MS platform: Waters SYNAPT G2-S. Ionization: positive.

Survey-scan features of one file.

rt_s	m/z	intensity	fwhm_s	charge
1035	330.091	2.2e2	8	-
1036	386.119	3.6e2	39	-
1036	505.097	3.4e2	10	-
1036	408.355	3.4e2	9	-
1036	792.666	3.2e2	18	-
1036	303.061	2.6e2	61	-
1036	614.472	2.6e2	18	-
1036	637.457	2.5e2	12	-
1036	725.214	2.3e2	20	-
1037	327.377	3.5e2	26	-
1037	500.479	2.9e2	9	-
1037	365.104	2.7e2	20	-
1037	531.522	2.5e2	31	-
1037	332.350	2.5e2	6	-
1037	789.887	2.4e2	41	-
1037	277.100	2.4e2	33	-
1037	327.961	2.2e2	9	-
1037	379.133	2.1e2	16	-
1038	633.100	4.8e2	20	1
1038	703.526	4.4e2	8	-
1038	705.600	3.5e2	27	-
1038	139.121	3.3e2	18	-
1038	343.986	3.0e2	26	-
1039	539.154	5.2e2	22	1
1039	288.084	4.2e2	19	-
1039	386.115	3.7e2	33	-
1039	692.583	3.6e2	6	-
1039	403.092	3.6e2	12	-
1039	446.125	3.6e2	10	-
1039	332.302	3.4e2	34	-
1039	409.177	2.8e2	30	-
1039	746.555	2.3e2	6	-
1040	181.167	5.5e2	9	-
1040	707.581	5.3e2	25	1
1040	667.579	4.8e2	49	-
1040	651.559	4.4e2	19	-
1040	295.124	4.3e2	43	-
1040	400.978	4.0e2	36	-
1040	287.087	3.8e2	9	-
1040	310.195	3.5e2	25	-
1040	401.976	2.4e2	5	-
1040	658.499	2.4e2	11	-
1040	490.048	2.2e2	9	-
1041	782.135	5.5e2	21	-
1041	247.034	5.4e2	13	-
1041	473.126	4.8e2	38	-
1041	504.095	4.1e2	6	-
1041	297.041	3.9e2	35	-
1041	209.008	3.7e2	14	-
1041	242.279	3.4e2	28	-
1041	803.232	3.0e2	13	-
1041	788.878	2.7e2	28	-
1041	125.105	2.4e2	7	-
1041	710.188	2.2e2	15	-
1041	294.139	2.1e2	6	-
1042	837.230	4.2e2	10	-
1042	360.082	3.8e2	20	-
1042	702.522	3.0e2	10	-
1042	681.481	2.7e2	22	-
1042	593.432	2.7e2	20	-
1042	371.059	2.5e2	30	-
1042	374.371	2.4e2	7	-
1042	387.131	2.3e2	10	-
1043	472.445	4.8e2	25	-
1043	519.130	4.2e2	30	-
1043	278.097	3.1e2	16	-
1043	687.553	3.0e2	42	-
1043	360.332	2.9e2	12	-
1043	165.110	2.8e2	16	-
1043	764.196	2.6e2	13	-
1043	667.551	2.6e2	14	-
1043	286.305	2.3e2	24	-
1043	822.742	2.2e2	11	-
1044	304.054	4.7e2	28	-
1044	268.974	3.4e2	30	-
1044	178.871	3.2e2	15	-
1044	419.119	2.5e2	19	-
1044	332.298	2.2e2	6	-
1045	304.057	4.8e2	43	-
1045	334.134	4.4e2	17	-
1045	361.065	4.4e2	13	-
1045	343.011	3.0e2	10	-
1045	339.368	2.9e2	15	-
1045	763.216	2.9e2	8	-
1045	377.091	2.6e2	4	-
1045	424.196	2.5e2	12	-
1045	838.227	2.3e2	26	-
1045	155.068	2.1e2	11	-
1046	346.066	4.4e2	24	-
1046	792.657	4.2e2	12	1
1046	682.573	3.3e2	27	-
1046	343.068	3.1e2	16	-
1046	763.195	2.7e2	20	-
1046	704.529	2.6e2	26	-
1046	403.407	2.6e2	15	-
1047	571.591	3.9e2	37	-
1047	163.073	2.3e2	26	-
1048	351.109	3.9e2	24	-
1048	129.100	3.3e2	27	-
1048	725.510	3.1e2	39	-
1048	663.441	2.5e2	52	-
1048	367.407	2.2e2	23	-
1048	387.091	2.1e2	20	-
1050	727.215	3.2e2	9	-
1050	446.132	2.6e2	16	-
1051	430.081	2.6e2	31	-
1051	315.084	2.4e2	7	-
1051	475.462	2.2e2	19	-
1052	230.136	3.2e2	11	-
1052	505.094	3.1e2	14	-
1052	519.126	2.8e2	14	-
1052	489.048	2.7e2	41	-
1052	324.981	2.3e2	23	-
1053	500.474	4.3e2	23	-
1053	783.134	3.9e2	29	-
1053	615.172	3.4e2	6	-
1053	726.223	2.7e2	14	-
1053	306.302	2.4e2	56	-
1053	381.244	2.3e2	13	-
1055	528.509	4.6e2	19	-
1055	150.111	3.9e2	10	-
1055	837.233	3.8e2	6	-
1055	709.116	3.7e2	33	-
1055	247.036	3.7e2	17	-
1055	741.483	2.7e2	27	-
1055	332.304	2.5e2	12	-
1055	357.008	2.2e2	7	-
1056	706.111	4.3e2	6	-
1056	209.169	3.9e2	34	-
1056	559.083	2.3e2	15	-
1056	556.433	2.2e2	6	-
1057	792.665	3.1e2	8	-
1057	618.342	2.3e2	14	-
1057	570.447	2.3e2	14	-
1058	361.066	3.0e2	17	-
1058	520.130	2.7e2	16	-
1058	690.189	2.3e2	13	-
1059	401.212	4.7e2	21	-
1059	312.358	4.4e2	21	-
1059	637.457	2.7e2	24	-
1059	788.883	2.3e2	14	-
1060	403.104	4.7e2	13	-
1060	348.321	4.1e2	8	-
1060	283.045	3.5e2	19	-
1060	253.223	2.3e2	21	-
1060	332.299	2.3e2	12	-
1061	703.536	4.0e2	11	-
1061	233.076	2.4e2	12	-
1062	332.350	3.4e2	11	-
1062	577.117	2.9e2	45	-
1062	360.381	2.6e2	11	-
1063	282.049	4.5e2	11	-
1063	539.159	4.3e2	11	-
1063	682.564	4.0e2	9	-
1063	327.377	2.8e2	28	-
1063	333.077	2.4e2	10	-
1063	284.991	2.2e2	18	-
1063	468.382	2.1e2	17	-
1064	401.209	4.9e2	9	-
1064	667.578	2.1e2	10	-
1066	277.100	2.9e2	16	-
1066	315.081	2.6e2	18	-
1066	307.046	2.4e2	8	-
1066	523.593	2.3e2	17	-
1066	297.042	2.3e2	10	-
1066	529.508	2.2e2	25	-
1067	474.459	4.5e2	8	-
1067	689.196	3.6e2	15	-
1067	430.434	2.5e2	25	-
1067	365.152	2.3e2	40	-
1068	703.524	4.0e2	10	-
1068	269.018	3.2e2	11	-
1069	295.126	3.5e2	13	-
1069	502.495	2.4e2	7	-
1069	591.378	2.3e2	37	-
1070	631.111	4.7e2	8	-
1070	295.122	3.3e2	11	-
1070	359.119	2.7e2	36	-
1070	503.329	2.3e2	10	-
1071	691.593	3.8e2	4	-
1071	374.374	2.9e2	5	-
1072	162.897	2.6e2	22	-
1073	304.057	3.3e2	27	-
1073	417.029	3.0e2	56	-
1075	652.561	2.2e2	11	-
1077	312.153	2.9e2	7	-
1077	407.178	2.3e2	17	-
1077	453.202	2.1e2	18	-
1078	182.055	3.2e2	4	-
1078	185.078	2.2e2	10	-
1079	782.147	3.0e2	13	-
1079	217.102	2.8e2	25	-
1079	327.379	2.7e2	15	-
1082	500.473	5.0e2	28	-
1082	682.573	3.0e2	13	-
1082	305.044	2.2e2	21	-
1082	788.884	2.2e2	10	-
1083	763.211	4.2e2	20	-
1083	307.051	3.9e2	15	-
1083	394.435	2.6e2	28	-
1083	389.089	2.5e2	29	-
1083	429.233	2.3e2	35	-
1084	725.217	5.2e2	11	-
1084	269.016	3.3e2	15	-
1084	785.220	2.6e2	9	-
1084	446.129	2.5e2	6	-
1084	245.013	2.4e2	14	-
1084	703.521	2.3e2	14	-
1084	346.305	2.1e2	21	-
1085	282.046	3.7e2	8	-
1086	332.304	3.0e2	14	-
1086	346.068	2.7e2	7	-
1086	802.221	2.7e2	6	-
1086	342.015	2.2e2	13	-
1086	280.114	2.1e2	8	-
1087	209.151	4.6e2	20	-
1088	709.121	4.9e2	21	-
1088	392.237	4.7e2	8	-
1088	332.884	3.4e2	12	-
1088	409.177	3.3e2	19	-
1088	171.147	2.9e2	29	-
1088	489.047	2.7e2	23	-
1089	571.591	4.4e2	19	-
1089	634.100	4.0e2	24	-
1089	423.156	2.5e2	32	-
1090	345.000	2.9e2	13	-
1090	310.196	2.5e2	16	-
1090	174.087	2.4e2	11	-
1090	423.159	2.3e2	11	-
1091	522.588	5.2e2	12	-
1091	363.367	4.0e2	44	-
1091	269.019	3.9e2	34	-
1091	375.208	3.4e2	19	-
1091	342.011	2.5e2	11	-
1091	784.132	2.3e2	42	-
1091	125.024	2.2e2	7	-
1091	199.177	2.1e2	7	-
1092	366.404	5.1e2	42	-
1092	320.959	3.4e2	19	-
1092	519.129	3.4e2	17	-
1092	703.530	3.3e2	7	-
1092	681.484	3.0e2	9	-
1092	266.998	2.6e2	21	-
1093	591.377	2.4e2	12	-
1093	282.087	2.4e2	27	-
1093	446.124	2.2e2	10	-
1093	148.995	2.2e2	67	-
1093	339.369	2.1e2	16	-
1093	278.950	2.1e2	7	-
1094	430.433	3.3e2	31	-
1094	403.101	3.2e2	12	-
1094	346.342	3.2e2	64	-
1094	659.971	2.4e2	11	-
1094	129.100	2.2e2	8	-
1094	505.097	2.1e2	12	-
1096	552.625	3.8e2	21	-
1096	376.352	3.5e2	24	-
1096	786.223	3.0e2	28	-
1096	667.580	2.8e2	13	-
1097	284.991	4.4e2	13	-
1097	352.123	2.9e2	14	-
1097	529.508	2.8e2	15	-
1097	217.099	2.6e2	9	-
1097	305.035	2.4e2	6	-
1098	783.137	4.7e2	15	-
1098	414.950	3.9e2	9	-
1098	709.113	3.6e2	22	-
1098	400.980	3.6e2	12	-
1098	253.225	3.1e2	9	-
1098	418.236	3.0e2	12	-
1098	837.236	2.3e2	20	-
1098	374.336	2.2e2	9	-
1099	277.100	3.5e2	26	-
1099	332.301	3.1e2	14	-
1100	212.236	3.7e2	9	-
1100	635.401	2.9e2	8	-
1100	266.994	2.4e2	23	-
1101	230.246	5.5e2	8	-
1101	803.228	5.0e2	10	-
1101	365.150	3.3e2	40	-
1101	240.228	2.6e2	18	-
1102	689.182	3.9e2	10	-
1102	726.218	3.3e2	8	-
1103	666.580	4.3e2	20	-
1103	182.080	3.5e2	5	-
1103	440.169	3.0e2	17	-
1103	639.266	3.0e2	29	-
1103	533.337	3.0e2	7	-
1103	547.352	2.6e2	22	-
1103	332.988	2.2e2	9	-
1104	360.954	3.4e2	8	-
1104	707.580	2.7e2	8	-
1105	320.958	3.4e2	19	-
1105	709.121	3.0e2	9	-
1105	282.049	2.8e2	16	-
1105	691.592	2.6e2	13	-
1105	242.278	2.5e2	12	-
1105	329.028	2.4e2	16	-
1109	360.383	2.5e2	20	-
1110	221.083	3.0e2	5	-
1110	343.987	2.1e2	10	-
1111	360.950	4.6e2	10	-
1111	277.099	3.3e2	32	-
1111	346.128	2.5e2	8	-
1112	783.145	4.2e2	13	-
1112	472.442	3.9e2	17	-
1112	408.356	3.3e2	11	-
1112	703.527	3.2e2	21	-
1112	357.063	3.1e2	18	-
1112	321.126	2.8e2	33	-
1113	502.489	4.5e2	6	-
1113	344.998	3.4e2	10	-
1113	306.301	3.3e2	15	-
1113	402.096	2.1e2	13	-
1114	783.134	4.7e2	23	-
1114	376.925	4.2e2	38	-
1114	171.147	3.3e2	29	-
1114	236.885	2.6e2	31	-
1114	504.100	2.4e2	35	-
1114	520.130	2.2e2	20	-
1114	531.522	2.1e2	8	-
1115	164.969	3.4e2	55	-
1116	392.240	5.0e2	12	-
1116	392.900	3.7e2	16	-
1116	278.948	3.6e2	10	-
1116	530.527	3.6e2	8	-
1116	129.100	2.2e2	19	-
1117	294.924	5.5e2	31	-
1117	136.938	3.2e2	34	-
1117	221.081	2.4e2	11	-
1117	363.304	2.3e2	26	-
1118	363.363	2.6e2	8	-
1118	505.094	2.3e2	32	-
1118	681.559	2.1e2	5	-
1120	440.171	2.6e2	8	-
1120	261.126	2.2e2	10	-
1120	637.295	2.1e2	38	-
1120	373.180	2.1e2	34	-
1121	401.211	4.7e2	10	-
1121	266.996	4.5e2	15	-
1121	374.372	3.9e2	9	-
1123	803.238	3.2e2	14	-
1123	356.068	3.1e2	6	-
1123	786.218	2.9e2	23	-
1123	726.220	2.7e2	18	-
1123	591.379	2.7e2	22	-
1123	331.056	2.3e2	30	-
1123	141.002	2.2e2	32	-
1124	782.147	3.6e2	5	-
1124	209.170	3.5e2	13	-
1124	230.136	3.4e2	42	-
1124	143.033	2.9e2	4	-
1125	269.017	3.9e2	11	-
1125	533.336	3.2e2	12	-
1125	681.484	2.7e2	6	-
1125	360.333	2.5e2	7	-
1126	614.175	4.9e2	15	-
1126	688.175	2.6e2	9	-
1126	632.110	2.5e2	5	-
1127	436.937	5.0e2	11	-
1127	689.189	4.5e2	14	-
1127	255.976	3.0e2	39	-
1127	500.479	2.5e2	14	-
1127	312.360	2.3e2	8	-
1128	615.443	2.5e2	12	-
1128	283.045	2.4e2	6	-
1129	452.911	3.7e2	21	-
1129	725.217	3.6e2	20	-
1129	440.167	2.8e2	46	-
1129	708.130	2.3e2	11	-
1129	403.101	2.3e2	14	-
1129	100.969	2.3e2	47	-
1129	784.138	2.3e2	10	-
1129	682.567	2.2e2	24	-
1130	542.556	4.5e2	18	-
1130	258.964	2.5e2	17	-
1130	430.079	2.4e2	10	-
1132	692.590	2.9e2	47	-
1132	502.487	2.7e2	42	-
1132	547.350	2.1e2	18	-
1133	709.118	3.2e2	22	-
1133	519.128	3.0e2	24	-
1133	346.303	2.8e2	9	-
1133	342.015	2.4e2	18	-
1134	401.214	2.8e2	8	-
1135	801.217	2.9e2	8	-
1135	346.341	2.9e2	20	-
1135	258.957	2.1e2	29	-
1135	304.052	2.1e2	10	-
1136	144.030	2.4e2	15	-
1136	403.406	2.4e2	40	-
1137	422.467	2.3e2	9	-
1138	344.990	2.3e2	14	-
1139	408.356	2.3e2	19	-
1140	185.077	2.4e2	11	-
1140	180.099	2.3e2	12	-
1141	305.033	3.3e2	7	-
1141	332.303	2.6e2	13	-
1141	231.062	2.5e2	26	-
1141	269.014	2.2e2	4	-
